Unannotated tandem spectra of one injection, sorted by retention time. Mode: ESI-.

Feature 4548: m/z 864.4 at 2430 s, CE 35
515.3 4
749.4 9
750.3 13
829.3 14
830.3 25
846.4 62
847.4 100
848.4 9

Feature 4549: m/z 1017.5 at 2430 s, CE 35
883.4 15
887.6 5
895.2 6
901.4 5
930.8 7
931.6 22
943.6 7
956.5 7
957.8 7
958.6 9
969.3 6
970.5 10
973.6 21
974.6 20
987.5 33
988.5 100
999.5 18
1000.5 44

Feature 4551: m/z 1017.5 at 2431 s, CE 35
882.6 7
886.6 5
900.4 7
912.4 4
930.6 26
943.4 11
955.6 8
957.6 16
969.5 11
973.5 25
987.5 100
999.5 39

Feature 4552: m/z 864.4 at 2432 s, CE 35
749.4 11
750.5 12
829.3 22
830.4 26
846.4 81
847.4 100
848.5 8

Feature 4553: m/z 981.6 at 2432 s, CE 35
596.5 28
608.5 7
626.4 29
951.6 100
959.2 12
963.5 47

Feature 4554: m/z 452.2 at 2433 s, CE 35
135.0 19
144.9 7
306.3 99
307.2 19
316.2 100
317.2 18
332.3 5

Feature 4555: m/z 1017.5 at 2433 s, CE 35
809.5 7
883.5 12
901.6 10
914.8 9
931.6 23
944.5 12
958.4 8
959.0 5
973.8 5
974.7 31
982.6 5
987.4 17
988.6 100
993.9 7
996.3 7
999.9 9
1000.6 33
1003.3 7

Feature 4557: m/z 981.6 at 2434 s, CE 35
596.4 27
608.4 7
626.5 31
806.4 5
951.6 100
958.9 8
963.6 50
966.2 5

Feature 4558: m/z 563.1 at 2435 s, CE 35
353.2 31
383.1 40
413.1 7
425.3 14
443.2 100
455.1 5
473.2 47
503.3 20
545.2 16

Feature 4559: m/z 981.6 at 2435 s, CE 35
511.4 6
596.5 32
597.5 21
608.6 13
609.5 7
626.4 57
627.5 30
708.5 6
807.6 7
820.8 6
850.7 6
937.1 8
951.6 86
952.7 100
960.2 8
963.6 26
964.6 53
966.9 5

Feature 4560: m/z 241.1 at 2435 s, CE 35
197.1 100

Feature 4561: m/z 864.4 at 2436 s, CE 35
750.3 12
751.4 11
817.4 5
818.4 8
830.3 29
831.4 29
835.4 6
846.4 5
847.4 98
848.4 100
849.3 11

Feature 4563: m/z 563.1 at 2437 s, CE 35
353.2 46
383.2 42
413.2 9
425.2 16
443.2 100
444.2 4
473.2 46
485.2 6
503.2 18
545.3 18

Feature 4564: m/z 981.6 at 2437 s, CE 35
511.4 4
596.6 26
608.5 10
626.5 29
737.5 5
850.6 7
950.9 8
951.7 100
958.9 7
963.0 4
963.7 48

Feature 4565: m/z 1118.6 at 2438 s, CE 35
541.3 5
559.4 5
674.4 5
803.5 9
843.4 4
932.4 5
950.5 17
971.4 53
989.6 100
1096.8 5
1100.4 69

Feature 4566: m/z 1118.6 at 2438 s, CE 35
542.4 5
559.4 5
803.5 5
804.4 8
822.5 10
861.2 6
862.6 4
928.6 8
950.6 13
951.6 12
971.5 27
972.6 41
989.5 57
990.5 100
1095.1 6
1100.5 35
1101.5 65
1104.3 7

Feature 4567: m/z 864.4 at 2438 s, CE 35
750.5 12
751.4 7
817.3 4
818.5 8
830.3 23
831.4 32
847.3 85
848.3 100
849.3 10

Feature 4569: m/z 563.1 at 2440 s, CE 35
353.2 39
383.2 40
413.2 12
425.3 15
443.1 100
444.3 4
455.3 7
473.2 57
485.2 4
503.2 20
545.0 16

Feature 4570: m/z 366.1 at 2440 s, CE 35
142.0 26
186.1 100
204.1 74
246.2 15

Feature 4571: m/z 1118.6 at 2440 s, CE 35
559.4 7
577.4 5
674.4 4
803.5 9
927.6 4
950.5 17
971.5 25
989.6 100
1100.6 47

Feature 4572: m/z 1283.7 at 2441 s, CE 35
1134.7 7
1221.7 34
1239.6 75
1265.6 100

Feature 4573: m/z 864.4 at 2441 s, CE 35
750.4 15
751.4 14
818.6 4
829.7 7
830.4 26
831.4 25
847.3 75
848.4 100
849.5 8

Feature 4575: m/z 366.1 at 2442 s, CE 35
142.1 32
186.1 100
204.1 90
246.1 11

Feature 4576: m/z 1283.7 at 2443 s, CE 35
1221.6 30
1239.6 66
1264.9 7
1265.6 100

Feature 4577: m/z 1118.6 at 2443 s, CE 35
460.3 10
656.3 17
821.5 29
950.5 58
967.4 8
971.2 48
989.5 100

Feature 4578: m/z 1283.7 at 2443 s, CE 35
560.3 4
671.5 4
845.5 5
1135.6 5
1221.7 16
1222.7 26
1239.0 8
1239.8 30
1240.6 80
1262.1 8
1265.8 72
1266.8 100

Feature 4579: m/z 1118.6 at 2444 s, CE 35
541.4 4
559.3 7
675.5 7
688.4 4
803.4 7
804.5 4
862.8 5
927.2 5
950.6 16
951.5 5
971.5 30
972.6 36
989.5 100
990.5 79
1096.8 9
1098.2 6
1100.5 45
1101.5 53

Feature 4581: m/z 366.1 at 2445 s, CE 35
142.0 30
158.0 4
186.0 100
204.1 85
246.0 14

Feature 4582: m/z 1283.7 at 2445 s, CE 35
715.5 4
845.6 6
1090.5 5
1134.5 8
1221.6 32
1238.3 5
1239.7 79
1265.6 100

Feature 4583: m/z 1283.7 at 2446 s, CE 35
560.3 6
604.4 4
802.4 4
1135.3 7
1194.2 5
1221.9 23
1222.7 31
1239.5 45
1240.6 74
1253.1 9
1262.2 9
1265.6 61
1266.5 100

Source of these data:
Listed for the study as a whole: food metagenome, blank sample
Instrument: LTQ-FT (Thermo Fisher Scientific)
Sample: organism: food metagenome; food: Bread
Study: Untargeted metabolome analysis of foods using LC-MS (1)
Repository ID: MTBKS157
